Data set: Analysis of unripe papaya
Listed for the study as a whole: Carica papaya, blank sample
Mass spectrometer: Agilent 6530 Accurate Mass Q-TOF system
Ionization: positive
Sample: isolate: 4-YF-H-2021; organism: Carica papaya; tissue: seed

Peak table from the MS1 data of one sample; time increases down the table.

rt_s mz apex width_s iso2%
1869 457.270 1.7e3 5 -
1869 172.095 1.4e3 7 -
1869 327.076 1.3e3 4 -
1869 130.157 1.2e3 27 -
1869 155.068 1.2e3 5 -
1870 493.344 2.3e3 6 -
1870 466.332 2.2e3 5 -
1870 317.193 1.5e3 7 -
1870 257.186 1.3e3 9 -
1871 455.332 1.2e3 5 -
1871 435.291 2.9e3 5 -
1872 333.332 2.3e3 3 -
1872 427.306 1.3e3 3 -
1872 235.166 2.3e3 6 -
1873 59.052 1.4e3 2 -
1873 410.343 1.3e3 13 -
1873 285.331 2.4e3 7 -
1874 427.314 1.2e3 3 -
1874 270.165 1.2e3 4 -
1875 247.223 1.8e3 8 -
1875 249.185 1.3e3 4 -
1876 304.296 1.4e3 17 -
1876 199.165 1.3e3 8 -
1876 59.052 1.2e3 5 -
1880 172.100 1.3e3 2 -
1880 171.146 2.1e3 24 -
1881 453.320 2.1e3 9 -
1882 172.096 1.6e3 11 -
1882 199.166 1.5e3 11 -
1882 270.167 1.4e3 8 -
1883 366.319 1.2e3 18 -
1883 437.261 1.2e3 17 -
1884 572.429 1.2e3 7 -
1884 240.131 1.3e3 3 -
1885 420.310 1.2e3 5 -
1885 130.156 1.2e3 3 -
1886 228.193 2.2e3 24 -
1886 279.155 1.3e3 14 -
1890 270.167 1.4e3 4 -
1890 117.091 1.3e3 20 -
1891 130.049 1.3e3 17 -
1892 240.129 1.4e3 14 -
1893 270.169 1.5e3 5 -
1894 399.249 1.8e3 6 -
1894 130.050 1.3e3 7 -
1894 151.033 1.7e3 23 -
1894 279.154 1.3e3 4 -
1895 420.312 1.3e3 9 -
1896 342.333 3.3e3 6 -
1896 107.069 1.8e3 6 -
1897 427.310 1.2e3 4 -
1898 449.327 1.2e3 4 -
1898 172.098 1.2e3 1 -
1899 205.141 1.3e3 10 -
1899 59.054 1.2e3 20 -
1901 270.169 1.5e3 8 -
1901 228.193 2.2e3 35 -
1901 402.389 2.0e3 4 -
1902 402.384 2.0e3 5 -
1902 261.238 2.2e3 16 -
1903 314.338 3.4e3 5 -
1904 440.391 1.2e3 4 -
1905 293.175 1.2e3 2 -
1905 277.185 1.2e3 2 -
1905 420.314 1.6e3 13 -
1907 130.048 1.3e3 13 -
1907 330.261 2.4e3 19 -
1908 427.309 1.4e3 13 -
1908 293.171 1.4e3 3 -
1908 270.167 1.5e3 2 -
1909 369.379 1.4e3 5 -
1909 420.317 1.3e3 5 -
1911 172.096 1.9e3 12 -
1913 460.320 1.2e3 5 -
1913 172.096 1.5e3 9 -
1914 270.167 1.4e3 4 -
1915 358.361 1.6e3 6 -
1915 420.312 1.2e3 4 -
1916 270.169 1.6e3 7 -
1917 344.155 1.9e3 7 -
1917 112.085 1.2e3 9 -
1917 420.315 1.3e3 7 -
1917 130.050 1.2e3 7 -
1918 207.169 1.6e3 5 -
1919 290.229 1.2e3 6 -
1920 185.116 1.5e3 6 -
1920 427.311 1.2e3 6 -
1921 149.022 1.3e3 21 -
1921 270.165 1.4e3 2 -
1923 353.208 2.0e3 6 -
1923 270.167 1.3e3 1 -
1924 117.091 1.3e3 19 -
1925 298.080 3.2e3 5 -
1925 411.090 2.0e3 5 -
1925 167.054 1.9e3 6 -
1925 299.080 1.8e3 2 -
1925 223.062 3.4e3 6 -
1925 355.067 2.4e3 4 -
1925 281.048 1.8e3 5 -
1925 401.203 1.6e3 7 -
1926 344.154 3.9e3 7 -
1926 420.151 3.0e3 4 -
1926 420.312 1.7e3 16 -
1926 172.095 1.8e3 9 -
1926 207.029 1.7e3 5 -
1927 149.036 1.9e3 3 -
1927 375.193 1.6e3 8 -
1927 361.184 1.5e3 7 -
1927 365.132 4.1e3 7 -
1927 536.374 1.6e3 7 -
1927 381.106 1.3e3 6 -
1927 449.322 1.2e3 2 -
1928 541.330 1.6e3 6 -
1928 151.034 1.2e3 8 -
1929 172.096 1.6e3 6 -
1929 149.030 1.6e3 2 -
1930 240.133 1.2e3 3 -
1931 149.025 1.7e3 3 -
1931 372.343 2.8e3 6 -
1932 228.193 2.0e3 2 -
1933 110.008 1.3e3 13 -
1933 230.243 1.2e3 4 -
1933 130.049 1.2e3 10 -
1934 420.316 1.6e3 3 -
1934 391.281 1.5e3 38 -
1934 261.107 4.0e3 74 -
1935 270.168 1.5e3 12 -
1935 529.380 1.2e3 5 -
1936 228.195 2.0e3 4 -
1936 244.188 1.2e3 3 -
1937 340.389 1.5e3 5 -
1938 279.156 3.1e3 13 -
1938 171.146 2.2e3 53 -
1938 59.056 1.4e3 37 -
1938 171.150 2.0e3 4 -
1938 270.175 1.3e3 1 -
1938 228.200 1.8e3 2 -
1938 383.204 1.5e3 6 -
1939 130.050 1.5e3 12 -
1939 172.100 1.7e3 3 -
1939 205.089 1.3e3 2 -
1939 392.268 1.7e3 6 -
1939 343.157 1.7e3 3 -
1939 270.170 1.4e3 1 -
1940 279.161 3.4e3 4 -
1940 361.223 3.0e3 5 -
1940 378.251 1.3e3 4 -
1940 391.281 1.9e3 32 -
1941 228.196 2.1e3 4 -
1941 240.131 1.3e3 8 -
1942 522.247 3.2e3 5 -
1942 420.319 1.6e3 1 -
1943 279.224 1.3e3 3 -
1944 270.168 1.5e3 3 -
1944 507.361 1.2e3 3 -
1945 468.384 1.2e3 16 -
1946 452.319 2.4e3 41 -
1946 270.172 1.5e3 9 -
1947 230.244 1.2e3 7 -
1947 230.241 1.2e3 4 -
1948 158.151 1.2e3 11 -
1948 485.354 1.5e3 4 -
1948 284.325 1.2e3 4 -
1950 485.353 1.2e3 3 -
1951 274.185 1.9e3 7 -
1951 279.287 2.2e3 3 -
1951 57.070 1.9e3 5 -
1951 230.244 1.3e3 5 -
1953 278.245 2.4e3 5 -
1953 226.095 2.8e3 6 -
1953 117.091 1.4e3 24 -
1953 240.126 1.2e3 1 -
1955 424.358 1.2e3 19 -
1956 297.239 3.0e3 14 -
1956 463.340 1.9e3 8 -
1957 427.314 1.4e3 8 -
1957 424.358 1.3e3 20 -
1958 151.031 1.4e3 3 -
1958 59.059 2.4e3 10 -
1958 240.129 1.2e3 7 -
1958 302.142 1.7e3 7 -
1959 579.288 1.3e3 4 -
1960 280.291 1.7e3 3 -
1960 121.030 2.6e3 6 -
1961 107.069 1.4e3 8 -
1961 679.317 1.4e3 5 -
1961 337.214 1.2e3 7 -
1963 441.325 1.9e3 7 -
1964 405.294 1.5e3 18 -
1965 228.195 2.4e3 10 -
1965 321.164 2.5e3 6 -
1966 343.153 1.2e3 2 -
1967 270.169 1.3e3 6 -
1968 273.186 1.5e3 1 -
1968 172.097 1.8e3 5 -
1968 391.284 1.7e3 2 -
1968 284.327 1.3e3 17 -
1969 273.184 1.6e3 6 -
1969 278.247 1.3e3 7 -
1969 279.286 1.3e3 2 -
